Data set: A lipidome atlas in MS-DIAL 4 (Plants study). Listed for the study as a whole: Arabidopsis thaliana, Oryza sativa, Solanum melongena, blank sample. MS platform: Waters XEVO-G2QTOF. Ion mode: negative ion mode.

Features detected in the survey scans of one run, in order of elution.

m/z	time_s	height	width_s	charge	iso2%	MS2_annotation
712.4941	240	2.8e4	6	1	-	C39H72NO8P [M-H]-
826.5635	240	2.8e4	8	1	15
383.3541	240	1.9e4	6	-	-	C24H47O3-
722.5082	240	1.6e4	8	-	-
821.5448	242	7.3e4	8	1	17
685.4835	242	2.5e4	6	1	9	C38H70O8P-
811.5133	242	3.6e3	8	1	-
738.5090	244	3.0e4	7	-	-	PE 36:4, C41H74NO8P [M-H]-
747.5189	244	1.5e4	5	1	12	PG 34:1, C40H77O10P [M-H]-
767.5315	244	8.0e3	5	-	-
740.5165	244	4.7e3	12	-	-
845.5402	244	2.3e3	13	1	-
973.6120	246	7.2e3	6	1	-
711.4981	246	3.9e3	11	-	-
861.5545	246	2.8e3	6	1	-
961.6118	246	6.5e4	4	1	20
814.5643	246	1.8e3	7	-	-
952.5912	246	1.8e3	6	-	-
809.5445	246	8.4e2	6	-	-
847.5592	247	1.9e3	6	1	-
1000.6401	247	9.6e2	5	-	-
815.5569	247	9.6e2	11	-	-
793.5403	248	1.2e3	4	-	-
802.5618	249	7.9e4	5	1	13
792.5322	249	1.3e3	4	-	-
816.5774	249	1.3e3	6	-	-
786.5747	250	4.7e3	4	-	-
1560.1233	250	3.2e3	5	1	46
726.5069	250	7.9e2	4	-	-
797.5440	251	2.7e4	5	1	15
821.5473	251	2.5e3	5	-	-
835.5649	251	1.3e3	4	-	-
714.5098	253	4.5e4	6	1	12	PE 34:2, C39H74NO8P [M-H]-
814.5381	253	3.9e3	7	1	-
911.5207	253	2.9e3	6	1	-
1469.0588	253	1.4e3	8	-	-
937.5414	254	4.0e3	6	1	-
339.3273	254	8.6e2	6	-	-
987.6284	256	2.9e4	6	1	23
823.5591	256	2.2e4	6	1	16
747.5213	256	6.0e3	6	1	-
840.5516	256	3.5e3	7	-	-
813.5329	256	3.2e3	7	-	-
977.6015	256	2.5e3	7	1	50
1004.6149	256	1.3e3	7	-	-
1001.6392	256	1.0e3	11	-	-
1102.6001	256	1.0e3	8	-	-
687.4985	257	4.5e3	5	1	8
938.6146	257	2.3e3	5	-	-
975.6237	257	2.2e3	6	1	-
828.5788	258	1.2e4	12	1	14
740.5246	258	7.2e3	4	1	10	C41H76NO8P [M-H]-
770.5489	258	8.7e2	4	-	-
963.6272	260	2.0e4	5	1	19
1077.6092	260	1.3e3	5	-	-
749.5337	261	7.4e3	5	1	-	PG 34:0, C40H79O10P [M-H]-
953.5992	261	5.3e3	4	1	43
816.5777	261	2.8e3	5	-	-
980.6200	261	2.4e3	6	1	-
817.5785	261	2.3e3	5	-	-
100.9330	261	2.2e3	13	-	-
967.5151	261	1.3e3	5	-	-
1032.6195	261	7.6e2	4	1	-
1002.6463	261	7.5e2	6	-	-
178.8424	262	2.7e3	64	-	-
158.9753	262	2.6e3	10	-	-
180.8406	262	1.2e3	27	-	-
967.5040	262	1.0e3	5	-	-
811.5556	263	3.1e3	5	1	-
713.5130	263	2.1e3	7	-	-
176.8431	263	1.5e3	9	-	-
794.5465	263	1.4e3	4	-	-
766.5411	263	1.1e3	4	-	-
925.5359	263	8.1e2	3	1	-
795.5599	264	1.5e3	5	1	-
804.5778	265	2.4e4	6	1	14
728.5257	265	2.0e3	6	1	-
832.6162	266	2.1e4	5	1	-	C45H86NO12-
799.5584	266	1.5e4	5	1	15
822.5883	266	4.7e3	5	1	42
946.5905	266	3.8e3	5	1	-
411.3861	266	2.9e3	5	-	-
849.6041	266	2.9e3	5	-	-
789.5286	266	1.9e3	4	-	-
837.5787	266	7.9e2	6	-	-
989.6407	269	5.2e3	7	1	25
716.5247	269	3.1e3	5	1	-
1003.5435	269	1.0e3	7	-	-
951.5126	270	3.1e5	7	1	44
1065.4905	270	1.1e4	7	1	-
965.5296	270	8.6e3	7	1	42
968.5104	270	5.7e3	7	-	-
941.4866	270	2.3e3	7	-	-
970.5022	270	2.2e3	7	-	-
943.4917	270	1.6e3	7	1	-
1019.5097	270	1.2e3	7	-	-
983.5092	270	8.6e2	7	-	-
1001.5433	271	1.5e3	5	-	-
1069.5002	271	9.9e2	7	-	-
990.5395	273	3.0e3	9	1	-
814.6053	274	6.0e4	7	1	-	C45H84NO11-
831.5984	274	1.4e4	7	1	9
929.5851	274	1.0e4	7	-	-
830.5936	274	6.3e3	9	-	-
768.5966	274	3.5e3	5	-	-
852.6283	274	2.3e3	5	-	-
817.6146	274	2.0e3	5	-	-
882.6016	274	1.8e3	6	-	-
854.6169	274	1.7e3	5	-	-
883.5941	274	1.0e3	6	-	-
949.4462	274	8.0e2	9	-	-
804.5771	276	9.3e3	7	1	-	C44H83NO9 [M+Cl]-
825.5746	276	7.3e3	6	1	14
807.5767	276	2.0e3	6	1	-
842.5763	276	1.5e3	9	1	-
857.6116	276	1.2e3	6	-	-
939.5506	278	8.0e2	9	-	-
742.5411	278	6.3e3	5	1	13
846.6305	278	2.8e3	2	1	-
856.6121	278	1.2e3	7	-	-
836.6017	279	1.7e3	3	-	-
818.5966	279	9.0e2	6	-	-
863.6198	279	7.7e2	3	1	-
813.5708	279	1.0e3	5	-	-
851.5840	279	1.0e3	3	1	-
732.5931	279	8.2e2	4	-	-
965.6409	279	1.7e3	4	1	-
715.5299	280	9.0e2	3	-	-
814.5647	281	1.5e3	3	-	-
693.4557	281	7.4e2	3	-	-
768.5594	281	3.2e3	4	1	30
695.4716	282	9.2e2	2	-	-
793.5423	282	1.1e3	1	1	-
581.5251	282	1.0e3	4	1	-
840.6047	282	1.0e3	2	-	-
367.3590	283	5.3e3	4	1	6
801.5743	283	6.5e3	4	1	-
791.5448	283	2.2e3	4	1	45
815.5741	283	8.5e2	6	-	-
916.5446	283	8.5e2	5	-	-
915.5579	284	1.4e3	3	-	-
816.6168	284	2.1e3	6	1	-
762.5995	284	9.9e2	4	-	-
819.5766	285	9.4e2	5	-	-
991.6563	285	2.2e3	5	1	22
1065.4895	286	1.5e3	4	1	70
670.5625	286	7.3e2	5	1	-
951.5129	286	9.7e3	4	1	48
969.5066	286	1.1e3	4	-	-
968.5041	286	1.0e3	5	-	-
784.5448	286	1.0e3	4	1	30
942.5936	287	1.4e3	2	1	-
774.5998	287	7.8e2	3	-	-
846.6221	287	7.5e2	4	-	-
818.5893	288	2.0e3	3	1	42
828.6111	288	5.0e3	2	1	20
845.6086	288	1.7e3	3	-	-
768.5582	288	7.4e2	3	-	-
844.5972	288	8.6e2	2	-	-
827.5871	289	2.0e3	8	-	-
1328.8335	290	1.5e3	5	-	-
977.6224	290	9.8e2	6	-	-
860.6466	292	4.4e4	6	1	16	HexCer 40:1;O4, C46H89NO10 [M+HCOO]-
850.6185	292	1.1e4	7	1	51	C46H89ClNO10-
974.6250	292	1.0e4	6	1	28
877.6390	292	8.7e3	6	1	16
814.6381	292	5.1e3	6	1	-
912.6109	292	2.7e3	7	1	-
899.6675	292	2.3e3	5	1	23
928.6340	292	2.3e3	6	1	-
898.6701	292	1.7e3	6	-	-
874.6599	292	1.4e3	6	-	-
902.6538	292	1.2e3	6	1	-
972.6221	292	8.8e2	6	-	-
814.6436	293	3.1e3	8	-	-
998.5145	293	9.3e2	6	1	40
998.5257	296	1.2e3	6	-	-
776.6196	297	8.0e3	4	1	14
935.5178	298	3.2e3	5	1	50
997.5124	298	1.2e3	10	-	-
381.3709	298	7.2e2	3	-	-
158.9759	299	3.4e3	35	-	-
842.6362	300	2.5e4	5	1	16	C47H88NO11-
862.6617	300	1.5e3	5	-	-
881.6562	300	8.6e2	5	-	-
856.6495	300	8.3e2	5	-	-
832.6091	301	7.8e3	5	1	47
956.6130	301	6.8e3	5	1	27
859.6284	301	6.6e3	5	1	18
894.6003	301	2.2e3	6	1	24
910.6280	301	2.0e3	5	1	-
796.6289	301	1.3e3	4	1	-
854.6005	301	1.2e3	7	1	-
951.5204	301	8.6e2	7	-	-
998.5236	303	1.2e3	14	-	-
880.6606	303	8.2e2	6	-	-
989.6421	304	1.0e3	5	-	-
770.5725	305	2.1e3	3	1	-
874.6622	305	4.4e3	4	1	22
842.6039	305	4.3e3	2	-	-
865.6354	305	1.4e3	4	-	-
760.6240	306	2.7e3	4	1	10
988.6417	306	1.3e3	3	-	-
953.5295	306	3.5e3	5	1	-
866.6325	306	1.6e3	3	1	-
891.6542	306	1.5e3	4	1	-
926.6266	306	9.3e2	4	-	-
864.6349	306	3.3e3	4	-	-
1050.7275	306	7.6e2	4	1	27
955.5326	307	1.4e3	6	-	-
854.5915	308	8.1e2	3	-	-
842.5926	308	2.5e3	5	-	-
176.8443	308	1.2e3	7	-	-
109.0407	308	1.9e3	42	-	-
671.4684	308	7.9e2	8	-	-
159.9766	309	7.8e2	5	-	-
854.6024	309	7.2e2	3	1	-
843.6039	309	1.2e3	2	-	-
969.5256	309	5.1e3	8	1	56
829.6057	310	9.5e2	4	1	-
693.4587	310	7.3e2	3	-	-
790.6348	310	1.1e3	4	-	-
1083.5037	311	9.3e2	9	-	-
868.6130	311	1.2e3	3	-	-
695.4668	311	1.1e3	13	1	29
869.6045	311	8.7e2	2	1	-
100.9338	311	3.3e3	39	-	-
856.6106	311	1.2e3	3	1	-
609.5600	311	1.1e3	3	-	-
693.4464	311	9.0e2	4	1	-
883.5400	312	9.4e2	4	-	-
1084.5040	312	8.8e2	7	-	-
977.5507	313	1.7e3	13	-	-
176.8405	313	1.4e3	3	-	-
395.3911	314	3.5e3	8	-	-
257.8192	314	7.3e2	7	-	-
1287.9290	316	5.6e3	6	1	65
937.7979	316	3.3e3	7	-	-
927.5097	316	2.8e3	9	1	68
989.4993	316	1.9e3	9	-	-
981.5346	316	1.5e3	9	-	-
1081.4066	316	1.1e3	9	-	-
983.5305	316	7.3e2	8	-	-
937.5365	317	5.0e5	7	1	41
952.5552	317	1.0e4	4	1	-
1037.4593	317	1.1e3	7	-	-
954.5330	318	4.8e3	11	1	39
988.5636	318	1.5e3	11	1	-
1051.5123	320	1.0e4	11	1	62
976.5604	320	2.5e3	12	-	-
975.5609	320	2.3e3	12	-	-
987.5669	320	1.4e3	11	-	-
978.5595	320	1.2e3	11	-	-
1005.5339	320	1.1e3	12	-	-
1004.6703	320	1.0e3	7	-	-
979.5480	320	8.8e2	11	-	-
888.6814	321	1.7e4	7	1	15	C49H94NO12-
1002.6576	321	4.3e3	5	-	-
905.6697	321	2.8e3	6	1	16
842.6762	321	1.4e3	5	-	-
956.6639	321	7.9e2	4	-	-
878.6526	323	4.4e3	6	1	44
804.6505	324	1.6e3	5	1	-
856.6084	324	1.2e3	12	-	-
842.5931	325	8.0e2	5	-	-
814.5901	325	2.0e3	5	1	-
871.6253	325	1.0e3	1	-	-
997.5549	325	1.0e3	7	1	-
700.6108	325	2.1e3	4	1	-
691.5823	325	8.6e2	3	-	-
717.6012	326	1.4e3	3	1	-
695.4639	326	9.6e2	11	1	-
763.6067	326	7.6e2	5	1	-
109.0401	326	1.9e3	17	-	-
795.5888	326	7.8e2	2	-	-
669.4486	326	9.0e2	4	-	-
809.6089	327	1.6e3	5	1	-
938.6609	328	7.3e2	4	-	-
984.6459	329	2.3e3	5	1	-
870.6584	329	1.2e4	5	1	19
860.6392	329	3.9e3	5	1	54
887.6560	329	2.3e3	5	1	-
922.6287	329	1.2e3	6	-	-
824.6524	329	7.2e2	5	-	-
811.6247	330	9.7e3	6	1	15
890.6961	330	7.2e2	5	1	-
765.6220	331	2.6e3	5	1	-
801.5963	331	1.8e3	6	1	40
828.6154	331	1.0e3	6	-	-
802.5984	332	8.9e2	6	1	56
867.6372	333	2.6e3	3	1	-
798.6040	333	3.4e3	4	1	-
857.6149	333	1.2e3	5	1	-
892.6601	333	9.6e2	3	-	-
869.6198	333	8.2e2	11	-	-
1071.7172	333	1.2e3	3	1	-
695.4706	333	9.3e2	2	-	-
902.6969	334	1.4e3	5	-	-
940.5360	335	3.0e3	6	1	-
879.6340	335	1.7e3	4	1	-
937.5352	336	1.8e4	5	1	41
954.5252	336	1.8e3	4	1	37
989.4970	336	1.0e3	5	-	-
976.5612	336	7.8e2	5	1	45
1051.5124	336	2.5e3	4	1	59
929.5086	336	1.1e3	3	1	-
928.5034	336	9.5e2	6	-	-
669.4564	339	7.2e2	6	-	-
798.5953	340	2.7e3	4	-	-
674.5878	340	1.7e3	4	1	-
695.4694	340	1.1e3	8	1	26
684.6151	340	4.2e3	4	1	14
701.6067	340	1.4e3	3	-	-
799.5955	340	1.7e3	4	-	-
872.6275	341	1.0e3	3	-	-
159.9771	341	8.7e2	11	-	-
868.6020	341	7.3e2	5	-	-
828.6150	341	7.6e2	3	-	-
714.6282	341	9.5e2	3	1	-
884.6469	342	9.3e2	2	-	-
873.6278	342	1.3e3	4	-	-
881.6524	343	5.8e3	5	1	20
100.9331	343	3.4e3	47	1	-
671.4698	343	7.9e2	7	-	-
124.0510	343	7.3e2	1	-	-
872.6370	343	1.2e3	4	1	-
1026.7395	343	7.5e2	2	-	-
843.6346	343	2.0e3	4	1	-
716.5980	343	1.6e3	4	-	-
726.6267	344	3.5e3	4	1	11
884.6548	344	1.2e3	4	-	-
797.6069	344	1.1e3	6	-	-
871.6265	344	2.2e3	9	-	-
743.6152	344	1.3e3	4	-	-
976.7444	344	1.1e3	5	1	-
1053.7288	344	4.2e3	5	1	30
840.6051	345	1.9e3	5	1	57
695.4645	345	1.0e3	10	-	-
717.6001	345	8.3e2	4	-	-
1026.7315	345	9.0e2	4	-	-
718.5984	345	8.2e2	3	-	-
671.4618	345	7.2e2	2	1	13
1025.7295	346	1.4e3	6	1	-
976.7334	346	1.0e3	3	-	-
824.6192	346	2.8e3	5	1	23
469.4253	348	1.3e3	4	-	-
968.6722	348	1.0e3	4	1	-
423.4214	348	2.6e4	5	1	6
916.7116	348	6.6e3	5	1	11
906.6814	348	3.8e3	5	1	49
812.6192	348	2.5e3	5	1	12
933.7006	348	2.0e3	5	1	-
909.6780	348	8.8e2	5	1	-
1039.7466	348	7.2e2	4	-	-
847.8514	349	1.9e3	5	-	-
1030.6853	350	1.5e3	5	1	34
1073.7378	350	2.2e3	4	1	20
859.6173	350	7.4e2	3	-	-
870.6452	351	3.3e3	5	-	-
869.6513	351	3.2e3	6	-	-
1063.7135	351	7.4e2	6	-	-
871.6363	351	1.6e3	7	-	-
1193.7203	353	7.3e2	4	1	-
881.6532	353	2.6e3	5	1	42
1079.7426	354	8.1e3	4	1	25
1069.7150	354	1.5e3	5	1	74
1096.7309	354	1.0e3	5	1	46
842.6200	355	3.4e3	6	1	32
745.6333	355	2.4e3	5	1	-
698.6281	355	1.4e3	3	1	-
728.6423	356	6.2e3	5	1	14	C43H86NO7-
857.6528	356	5.7e3	5	1	18
718.6132	356	3.3e3	5	1	39
698.6339	356	1.4e3	5	1	-
870.6245	357	1.2e3	10	-	-
847.6221	357	1.0e3	4	1	-
721.6167	357	7.2e2	6	-	-
176.8434	358	1.4e3	40	-	-
1028.7555	358	1.7e3	1	-	-
780.6051	358	9.6e2	5	-	-
898.6998	359	1.6e3	3	1	-
710.6320	359	1.0e3	4	1	-
888.6681	359	8.6e2	3	-	-
824.5933	359	7.6e2	2	-	-
695.4609	359	9.0e2	2	-	-
838.6304	359	8.4e2	3	-	-
900.6630	360	9.2e2	4	1	29
914.6953	360	8.7e2	5	-	-
883.6683	360	7.5e3	5	1	22
1027.7490	360	3.8e3	5	1	28
873.6391	360	1.3e3	5	-	-
989.7259	361	7.9e2	4	1	-
159.9757	361	9.1e2	10	-	-
914.6854	361	7.8e2	9	1	-
826.6356	362	5.5e3	5	1	17
875.6381	362	7.4e2	5	1	-
644.5654	363	1.6e3	5	-	-
835.6260	364	1.3e3	5	1	66
862.6467	364	7.7e2	5	1	-
845.6551	364	1.0e4	5	1	23
